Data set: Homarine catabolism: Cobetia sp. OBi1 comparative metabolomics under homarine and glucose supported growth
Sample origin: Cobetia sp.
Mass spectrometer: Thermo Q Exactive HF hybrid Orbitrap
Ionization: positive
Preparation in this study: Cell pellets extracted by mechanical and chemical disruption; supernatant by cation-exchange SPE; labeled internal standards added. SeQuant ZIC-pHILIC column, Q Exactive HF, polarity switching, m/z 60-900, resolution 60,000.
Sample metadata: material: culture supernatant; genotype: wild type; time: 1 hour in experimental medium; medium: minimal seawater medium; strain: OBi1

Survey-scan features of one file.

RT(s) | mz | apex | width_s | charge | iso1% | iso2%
511 | 251.223 | 2.5e4 | 47 | - | - | -
511 | 218.103 | 2.3e4 | 15 | - | - | -
511 | 332.186 | 2.1e4 | 15 | - | - | -
511 | 316.285 | 2.0e4 | 11 | - | - | -
512 | 396.917 | 2.3e4 | 23 | - | - | -
512 | 230.093 | 2.0e4 | 6 | - | - | -
513 | 142.080 | 4.6e4 | 15 | - | - | -
513 | 294.952 | 2.5e4 | 37 | - | - | -
513 | 317.084 | 2.2e4 | 12 | - | - | -
513 | 241.004 | 2.1e4 | 11 | - | - | -
514 | 171.077 | 3.9e4 | 30 | - | - | -
514 | 343.155 | 2.9e4 | 63 | - | - | -
514 | 333.169 | 2.6e4 | 21 | - | - | -
514 | 708.512 | 2.4e4 | 15 | - | - | -
514 | 213.094 | 2.2e4 | 30 | - | - | -
515 | 106.053 | 4.4e4 | 21 | - | - | -
515 | 202.054 | 3.6e4 | 9 | - | - | -
515 | 223.039 | 3.1e4 | 11 | - | - | -
515 | 282.031 | 2.7e4 | 35 | - | - | -
515 | 227.407 | 2.5e4 | 47 | - | - | -
515 | 228.123 | 2.1e4 | 21 | - | - | -
515 | 474.894 | 2.0e4 | 17 | - | - | -
515 | 188.128 | 1.9e4 | 14 | - | - | -
515 | 243.207 | 1.8e4 | 6 | - | - | -
515 | 371.092 | 1.8e4 | 10 | - | - | -
516 | 124.040 | 8.3e4 | 6 | - | - | -
516 | 189.087 | 3.0e4 | 30 | - | - | -
517 | 200.059 | 3.5e4 | 24 | - | - | -
517 | 407.050 | 2.2e4 | 16 | - | - | -
518 | 160.097 | 3.0e4 | 65 | - | - | -
518 | 372.062 | 2.9e4 | 8 | - | - | -
518 | 289.176 | 2.3e4 | 22 | - | - | -
518 | 60.067 | 2.2e4 | 18 | - | - | -
519 | 129.066 | 6.8e4 | 22 | - | - | -
519 | 140.107 | 2.1e4 | 29 | - | - | -
519 | 105.069 | 1.8e4 | 12 | - | - | -
520 | 127.073 | 9.8e4 | 46 | - | - | -
520 | 102.056 | 5.0e4 | 16 | - | - | -
520 | 166.054 | 4.7e4 | 15 | - | - | -
520 | 227.087 | 2.2e4 | 13 | - | - | -
520 | 155.118 | 1.8e4 | 8 | - | - | -
520 | 96.056 | 7.9e4 | 15 | - | - | -
520 | 69.046 | 6.4e4 | 19 | - | - | -
520 | 429.153 | 5.4e4 | 12 | - | - | -
520 | 109.102 | 3.0e4 | 62 | - | - | -
520 | 170.072 | 2.4e4 | 17 | - | - | -
520 | 97.051 | 2.4e4 | 18 | - | - | -
520 | 151.098 | 2.1e4 | 49 | - | - | -
520 | 134.097 | 2.0e4 | 15 | - | - | -
520 | 108.056 | 1.9e4 | 17 | - | - | -
520 | 144.081 | 1.9e4 | 15 | - | - | -
521 | 130.087 | 1.4e5 | 18 | - | - | -
521 | 207.028 | 7.6e4 | 13 | - | - | -
521 | 231.044 | 4.8e4 | 20 | - | - | -
521 | 178.058 | 4.7e4 | 40 | - | - | -
521 | 226.054 | 4.4e4 | 49 | - | - | -
521 | 74.024 | 4.0e4 | 16 | - | - | -
521 | 213.036 | 3.4e4 | 13 | - | - | -
521 | 126.103 | 2.6e4 | 42 | - | - | -
521 | 122.060 | 2.0e4 | 17 | - | - | -
521 | 421.049 | 1.9e4 | 9 | - | - | -
522 | 84.081 | 4.4e4 | 21 | - | - | -
522 | 78.046 | 3.9e4 | 12 | - | - | -
522 | 247.050 | 3.6e4 | 14 | - | - | -
522 | 86.097 | 3.3e4 | 62 | - | - | -
522 | 170.027 | 3.1e4 | 52 | - | - | -
522 | 143.045 | 2.4e4 | 29 | - | - | -
522 | 123.080 | 2.1e4 | 8 | - | - | -
522 | 400.888 | 2.0e4 | 12 | - | - | -
523 | 60.058 | 1.2e5 | 9 | - | - | -
523 | 215.089 | 3.0e4 | 11 | - | - | -
523 | 157.170 | 2.1e4 | 23 | - | - | -
523 | 156.139 | 2.0e4 | 15 | - | - | -
524 | 159.023 | 2.1e4 | 9 | - | - | -
524 | 189.114 | 2.0e4 | 17 | - | - | -
525 | 262.166 | 4.2e4 | 16 | - | - | -
525 | 388.212 | 2.1e4 | 11 | - | - | -
525 | 352.260 | 2.0e4 | 8 | - | - | -
526 | 168.066 | 4.4e4 | 19 | - | - | -
526 | 216.095 | 4.3e4 | 24 | - | - | -
526 | 127.062 | 3.3e4 | 34 | - | - | -
526 | 294.207 | 2.3e4 | 19 | - | - | -
527 | 71.050 | 1.8e4 | 26 | - | - | -
528 | 73.085 | 2.5e4 | 29 | - | - | -
528 | 182.048 | 2.3e4 | 28 | - | - | -
528 | 475.298 | 2.0e4 | 25 | - | - | -
528 | 108.045 | 2.0e4 | 21 | - | - | -
528 | 186.022 | 1.9e4 | 14 | - | - | -
528 | 185.165 | 1.9e4 | 8 | - | - | -
529 | 672.278 | 3.5e4 | 15 | - | - | -
529 | 163.072 | 2.8e4 | 25 | - | - | -
529 | 213.160 | 2.3e4 | 40 | - | - | -
529 | 97.065 | 2.2e4 | 77 | - | - | -
529 | 85.040 | 2.1e4 | 35 | - | - | -
529 | 211.170 | 1.8e4 | 30 | - | - | -
530 | 219.048 | 2.6e4 | 31 | - | - | -
531 | 134.081 | 6.8e4 | 17 | - | - | -
531 | 217.089 | 4.2e4 | 26 | - | - | -
531 | 132.077 | 2.7e4 | 51 | - | - | -
531 | 284.295 | 2.5e4 | 10 | - | - | -
